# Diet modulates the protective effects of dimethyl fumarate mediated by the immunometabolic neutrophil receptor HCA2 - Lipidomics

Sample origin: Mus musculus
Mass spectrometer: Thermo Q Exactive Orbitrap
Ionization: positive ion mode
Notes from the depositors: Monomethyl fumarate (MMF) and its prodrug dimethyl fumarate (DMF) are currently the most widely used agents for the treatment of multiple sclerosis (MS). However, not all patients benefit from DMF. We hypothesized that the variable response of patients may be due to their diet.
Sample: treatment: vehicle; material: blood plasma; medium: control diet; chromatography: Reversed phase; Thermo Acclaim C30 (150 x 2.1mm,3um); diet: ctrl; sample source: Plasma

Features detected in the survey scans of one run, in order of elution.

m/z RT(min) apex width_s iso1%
1615.244 14.83 1.2e6 13 -
1344.484 14.83 1.2e6 13 73
872.730 14.83 1.1e6 13 38
1784.316 14.83 1.0e6 13 -
1247.988 14.83 9.8e5 10 -
1633.298 14.83 9.0e5 15 -
1284.992 14.83 8.9e5 13 112
1344.986 14.83 8.8e5 13 98
1636.320 14.83 8.7e5 18 -
893.622 14.83 8.6e5 22 -
869.656 14.83 7.3e5 13 139
1644.793 14.83 6.8e5 18 119
1678.312 14.83 6.7e5 22 76
1283.500 14.83 5.9e5 18 121
921.646 14.83 5.3e5 22 -
1270.981 14.83 4.6e5 22 217
1258.473 14.83 4.3e5 18 -
1158.686 14.83 3.5e5 13 -
1180.667 14.83 3.3e5 19 -
1506.898 14.88 7.0e6 15 77
744.625 14.88 5.8e6 22 36
1716.327 14.88 4.6e6 13 145
836.165 14.88 2.8e6 16 27
962.718 14.88 2.4e6 13 -
795.675 14.88 2.2e6 13 38
1231.514 14.88 2.1e6 13 97
1578.122 14.88 1.8e6 9 141
1309.990 14.88 1.7e6 13 -
1589.613 14.88 1.4e6 9 -
2298.600 14.88 1.4e6 9 -
1311.497 14.88 1.3e6 13 -
1691.322 14.88 8.2e5 25 88
904.152 14.88 7.2e5 13 -
898.666 14.88 6.6e5 22 55
860.650 14.88 6.3e5 16 -
1685.323 14.88 5.3e5 13 -
918.672 14.88 5.1e5 19 -
913.608 14.88 4.1e5 24 77
897.634 14.88 3.7e5 16 -
732.589 14.94 3.1e6 15 47
971.639 14.94 2.5e6 24 60
794.642 14.94 1.6e6 36 -
591.570 14.94 1.2e6 15 -
1182.273 14.94 6.0e5 12 192
961.611 14.94 3.9e5 25 -
1041.633 14.94 3.0e5 22 -
890.662 14.99 1.4e6 15 53
1039.628 14.99 1.3e6 28 -
1482.216 14.99 9.4e5 13 -
920.643 14.99 9.0e5 25 -
766.607 14.99 7.0e5 25 -
1107.616 14.99 6.7e5 24 -
1604.309 14.99 5.2e5 12 -
988.633 14.99 2.9e5 22 -
838.628 15.04 4.2e6 25 52
994.725 15.04 2.2e6 12 -
1229.498 15.04 1.2e6 9 -
669.542 15.04 1.0e6 12 -
1230.001 15.04 7.6e5 9 -
629.549 15.04 6.7e5 12 -
667.601 15.04 4.3e5 44 -
864.645 15.04 3.8e5 23 -
844.669 15.04 3.0e5 33 -
912.643 15.04 2.5e5 12 -
1305.973 15.04 2.5e5 31 -
828.584 15.04 2.3e5 22 -
812.613 15.09 6.5e6 18 -
1622.327 15.09 6.4e6 12 99
643.527 15.09 1.9e6 15 33
1600.355 15.09 1.6e6 12 112
819.693 15.09 1.4e6 15 49
1430.185 15.09 1.3e6 9 -
1626.281 15.09 1.1e6 9 -
1250.483 15.09 1.1e6 9 -
880.601 15.09 9.9e5 15 56
1215.991 15.09 9.8e5 9 157
770.641 15.09 8.8e5 38 -
787.729 15.09 8.8e5 15 36
603.534 15.09 8.0e5 12 57
906.616 15.09 7.7e5 20 50
616.563 15.09 7.2e5 12 -
823.157 15.09 7.2e5 12 -
771.643 15.09 7.1e5 21 -
1690.312 15.09 6.6e5 12 -
1250.984 15.09 6.5e5 9 -
576.570 15.09 5.0e5 9 -
809.587 15.09 5.0e5 38 -
1281.840 15.09 4.9e5 19 -
841.674 15.09 4.3e5 12 -
846.718 15.09 2.9e5 15 -
888.682 15.09 2.5e5 15 -
877.638 15.14 8.1e6 18 48
1596.311 15.14 6.2e6 12 90
756.590 15.14 3.7e6 12 42
945.626 15.14 1.9e6 17 49
1574.330 15.14 1.7e6 12 109
825.622 15.14 1.3e6 15 47
1203.483 15.14 1.2e6 12 -
750.576 15.14 1.1e6 12 38
1569.269 15.14 1.1e6 9 112
894.629 15.14 8.5e5 21 58
1613.229 15.14 7.5e5 9 -
1591.249 15.14 7.3e5 12 -
1664.296 15.14 7.2e5 12 99
1609.297 15.14 7.1e5 31 101
867.609 15.14 6.2e5 17 54
810.153 15.14 5.8e5 15 -
778.574 15.14 5.3e5 12 -
1618.266 15.14 5.1e5 30 -
1236.976 15.14 4.6e5 12 -
769.657 15.14 4.5e5 15 -
1318.478 15.14 3.9e5 21 -
962.615 15.14 3.4e5 18 -
959.641 15.14 3.3e5 17 -
933.716 15.14 2.9e5 20 66
1095.618 15.14 2.6e5 17 -
822.632 15.19 5.3e6 17 48
641.586 15.19 3.2e6 15 48
839.700 15.19 2.3e6 14 47
804.587 15.19 2.2e6 12 58
826.568 15.19 1.2e6 12 50
1013.613 15.19 1.0e6 19 65
601.516 15.19 9.9e5 12 -
1081.600 15.19 8.0e5 19 50
670.635 15.19 7.3e5 12 -
861.685 15.19 5.3e5 14 -
894.559 15.19 4.9e5 14 49
855.672 15.19 2.8e5 14 -
792.672 15.24 9.1e6 13 55
630.619 15.24 4.4e6 13 52
1620.331 15.24 3.6e6 11 63
811.686 15.24 3.4e6 10 31
668.596 15.24 3.2e6 13 45
808.622 15.24 2.0e6 14 -
892.681 15.24 1.9e6 14 58
628.603 15.24 1.4e6 11 53
1645.344 15.24 1.2e6 8 89
1642.339 15.24 7.7e5 11 107
646.613 15.24 7.2e5 11 47
612.608 15.24 7.0e5 10 50
853.687 15.24 6.3e5 41 -
1632.318 15.24 5.7e5 25 -
890.622 15.24 4.2e5 25 -
1149.590 15.24 3.5e5 18 -
914.660 15.24 3.5e5 14 64
648.628 15.24 3.1e5 10 -
831.607 15.24 2.3e5 8 -
900.651 15.29 4.0e5 11 67
862.668 15.32 3.3e5 36 -
1217.824 15.32 3.0e5 8 65
774.602 15.32 2.6e5 13 44
996.744 15.35 1.4e6 13 63
1018.725 15.35 2.4e5 13 -
529.462 15.40 3.6e6 11 41
671.523 15.40 2.7e6 11 46
666.568 15.40 1.7e6 11 42
569.455 15.40 1.1e6 11 40
545.457 15.40 5.8e5 11 -
473.399 15.40 4.8e5 11 33
546.462 15.40 4.0e5 11 26
555.582 15.40 3.7e5 11 49
694.599 15.40 3.3e5 11 -
1499.940 15.40 2.9e5 13 -
766.657 15.45 7.4e6 12 52
758.607 15.45 6.7e6 14 48
784.668 15.45 5.7e6 12 50
604.603 15.45 3.1e6 12 42
617.588 15.45 2.2e6 14 48
780.589 15.45 1.6e6 14 45
788.618 15.45 1.1e6 66 -
802.572 15.45 9.1e5 14 58
642.581 15.45 7.0e5 12 42
586.593 15.45 5.6e5 12 40
874.632 15.45 4.2e5 12 -
870.558 15.45 4.0e5 14 45
938.547 15.45 3.0e5 11 57
602.588 15.45 2.8e5 12 48
1593.319 15.45 2.6e5 10 -
866.664 15.50 3.9e6 14 56
970.727 15.50 1.5e6 11 67
654.640 15.50 8.4e5 10 41
888.646 15.50 6.8e5 14 48
1619.328 15.50 5.6e5 11 107
992.709 15.50 2.3e5 11 77
885.671 15.50 2.2e5 12 70
868.679 15.54 2.7e6 18 47
906.260 15.54 2.5e6 12 84
669.620 15.54 5.6e5 12 59
890.661 15.54 3.9e5 16 -
631.528 15.54 2.8e5 13 45
903.655 15.58 2.5e6 18 48
971.643 15.58 9.6e5 18 55
1039.631 15.58 6.2e5 20 63
1107.618 15.58 4.5e5 18 51
864.685 15.58 3.8e5 19 51
820.622 15.58 2.7e5 18 41
920.645 15.58 2.4e5 18 64
762.638 15.58 2.3e5 22 61
657.544 15.61 2.9e5 13 44
826.669 15.64 2.2e6 21 43
900.685 15.64 7.1e5 19 56
685.437 15.64 3.0e5 23 55
935.732 15.67 1.2e6 13 61
1079.900 15.67 4.4e5 7 90
1515.965 15.67 3.6e5 12 86
834.639 15.67 2.2e5 15 -
794.608 15.67 2.2e5 12 72
1498.939 15.71 7.8e5 12 89
1520.920 15.71 4.5e5 12 89
750.409 15.71 4.1e5 13 47
688.623 15.73 1.5e6 14 48
666.641 15.73 1.4e6 12 47
827.702 15.76 1.0e7 16 56
842.664 15.76 4.9e6 19 57
789.686 15.76 3.5e6 16 46
849.684 15.76 2.4e6 19 52
593.600 15.76 8.7e5 10 40
972.744 15.76 8.6e5 10 68
811.668 15.76 7.6e5 19 50
864.646 15.76 6.9e5 21 58
917.672 15.76 6.5e5 14 43
946.729 15.76 5.2e5 10 57
615.581 15.76 5.1e5 10 37
985.659 15.76 2.8e5 32 62
784.624 15.80 1.0e6 13 54
656.597 15.80 9.1e5 13 50
832.664 15.80 7.9e5 13 54
752.621 15.80 4.3e5 11 65
627.534 15.80 3.5e5 12 49
792.672 15.80 2.6e5 13 44
648.629 15.80 2.3e5 19 45
643.604 15.80 2.2e5 13 50
616.604 15.84 3.8e5 11 38
634.615 15.84 2.7e5 11 44
858.638 15.88 5.1e5 13 55
727.484 15.88 3.5e5 21 44
662.606 15.90 1.4e6 11 51
705.501 15.90 5.6e5 30 54
619.603 15.90 5.5e5 13 45
840.683 15.90 3.1e5 23 52
894.698 15.90 2.2e5 24 61
640.624 15.94 1.4e6 11 42
874.668 15.94 1.2e6 25 61
808.622 15.94 1.1e6 11 49
746.606 15.94 9.1e5 20 46
830.662 15.94 5.9e5 25 55
622.613 15.94 2.9e5 12 -
830.604 15.94 2.7e5 11 51
833.709 15.98 1.9e6 13 57
902.699 15.98 1.4e6 14 57
868.682 15.98 1.3e6 15 57
804.648 15.98 1.1e6 14 54
820.662 15.98 7.6e5 10 44
846.704 15.98 7.1e5 13 64
855.691 15.98 7.0e5 15 50
1163.604 15.98 7.0e5 17 66
758.642 15.98 5.8e5 42 55
630.579 15.98 5.4e5 13 41
677.547 15.98 5.3e5 13 47
1041.643 15.98 4.9e5 17 66
1464.286 15.98 4.2e5 8 -
1017.599 15.98 3.9e5 17 46
780.671 15.98 3.5e5 10 -
924.682 15.98 3.4e5 14 44
590.586 15.98 3.1e5 13 -
808.660 15.98 2.9e5 13 -
1085.585 15.98 2.7e5 17 59
826.628 15.98 2.3e5 13 -
891.653 16.03 9.3e6 16 54
1624.341 16.03 3.3e6 10 105
959.641 16.03 2.8e6 17 57
1027.628 16.03 1.8e6 17 60
1095.616 16.03 1.3e6 19 58
839.637 16.03 1.1e6 15 65
684.649 16.03 1.0e6 13 54
905.669 16.03 9.5e5 16 39
908.643 16.03 9.3e5 16 48
881.624 16.03 8.5e5 16 55
824.167 16.03 8.2e5 12 -
1602.358 16.03 5.9e5 12 126
973.656 16.03 5.1e5 16 43
1224.004 16.03 4.9e5 15 186
764.592 16.03 4.8e5 15 58
1257.999 16.03 4.6e5 8 107
949.611 16.03 4.6e5 17 41
1292.493 16.03 4.3e5 10 -
1692.327 16.03 4.2e5 10 90
1109.632 16.03 4.2e5 19 63
976.629 16.03 3.9e5 17 60
1231.591 16.03 3.6e5 19 52
796.623 16.03 3.5e5 15 62
783.673 16.03 3.4e5 16 -
892.154 16.03 3.1e5 10 -
1177.620 16.03 3.1e5 21 58
860.733 16.03 2.9e5 15 42
1326.489 16.03 2.6e5 10 114
1112.605 16.03 2.6e5 16 51
1044.619 16.03 2.5e5 19 54
852.644 16.03 2.2e5 15 53
517.461 16.07 3.6e5 7 -
846.672 16.07 3.1e5 16 61
860.650 16.11 2.8e5 23 71
829.266 16.15 5.0e5 9 -
830.267 16.15 4.6e5 9 -
831.265 16.15 4.3e5 9 57
876.683 16.19 2.0e6 21 55
832.619 16.19 1.1e6 20 54
898.665 16.19 3.4e5 22 61
810.637 16.22 3.2e6 12 50
915.705 16.22 1.4e6 12 56
669.618 16.22 6.6e5 12 49
854.601 16.22 5.1e5 14 55
889.689 16.22 4.2e5 31 58
910.754 16.22 2.7e5 26 70
1621.344 16.22 2.3e5 8 81
780.672 16.25 4.0e6 11 54
798.684 16.25 3.6e6 11 55
618.619 16.25 1.8e6 11 45
875.713 16.25 4.3e5 28 -
836.638 16.25 3.1e5 12 47
888.649 16.25 3.1e5 9 40
772.619 16.25 2.8e5 28 46
600.608 16.25 2.7e5 9 45
856.619 16.25 2.3e5 17 55
909.716 16.27 3.3e5 14 47
599.502 16.27 2.6e5 11 42
671.560 16.31 1.3e6 9 42
619.528 16.31 1.1e6 11 40
668.656 16.31 6.9e5 11 39
830.708 16.31 6.4e5 11 -
758.607 16.31 6.2e5 18 49
631.567 16.31 3.2e5 9 49
616.604 16.31 2.8e5 11 40
666.604 16.31 2.8e5 9 55
657.599 16.31 2.6e5 7 -
834.638 16.34 9.6e5 17 48
605.552 16.34 5.5e5 11 39
880.676 16.34 5.2e5 14 68
645.544 16.37 2.3e6 11 44
661.540 16.37 1.3e6 11 44
656.584 16.37 5.3e5 7 48
640.589 16.37 3.4e5 11 49
878.701 16.40 2.4e6 22 54
776.654 16.40 2.0e6 22 50
900.683 16.40 2.7e5 21 58
577.518 16.42 6.7e5 11 36
786.639 16.42 2.8e5 15 34
798.637 16.42 2.7e5 25 50
808.622 16.46 1.1e6 13 48
576.536 16.46 9.7e5 10 40
603.533 16.46 8.3e5 11 42
913.691 16.46 5.0e5 13 61
581.491 16.46 4.6e5 11 42
980.280 16.46 3.3e5 10 95
830.604 16.46 2.9e5 13 55
597.465 16.46 2.8e5 10 39
769.573 16.46 2.2e5 10 53
734.606 16.49 3.5e5 11 50
908.738 16.49 2.8e5 13 58
802.669 16.52 5.5e6 19 51
836.651 16.52 8.5e5 12 -
824.650 16.52 6.0e5 25 54
648.629 16.56 6.3e6 11 49
1318.233 16.56 3.2e6 9 97
760.621 16.56 3.1e6 13 47
841.716 16.56 1.9e6 15 53
612.608 16.56 1.5e6 9 46
619.602 16.56 1.0e6 13 42
686.585 16.56 8.6e5 11 47
1022.758 16.56 7.4e5 12 75
804.586 16.56 6.1e5 11 37
851.670 16.56 5.3e5 32 -
707.679 16.56 4.6e5 11 36
706.682 16.56 3.4e5 11 -
863.701 16.56 3.3e5 17 43
1197.846 16.56 2.8e5 9 80
1398.175 16.56 2.8e5 8 -
872.573 16.56 2.6e5 11 -
697.574 16.56 2.3e5 11 -
600.607 16.56 2.2e5 13 -
749.548 16.59 2.1e6 11 53
803.700 16.59 1.8e6 18 54
856.676 16.59 1.3e6 18 65
744.593 16.59 8.4e5 11 55
727.566 16.59 8.0e5 11 59
782.604 16.59 7.7e5 11 51
825.684 16.59 4.5e5 18 -
1277.169 16.59 3.5e5 9 97
810.682 16.59 3.3e5 8 -
852.683 16.71 4.6e6 21 48
854.696 16.71 2.4e6 21 56
654.639 16.71 1.9e6 9 39
676.620 16.71 1.4e6 12 46
937.744 16.71 1.4e6 19 55
911.728 16.71 1.1e6 19 52
870.693 16.71 1.1e6 17 49
1266.199 16.71 1.1e6 8 -
874.665 16.71 9.8e5 16 59
918.690 16.71 7.2e5 9 -
784.620 16.71 4.2e5 12 61
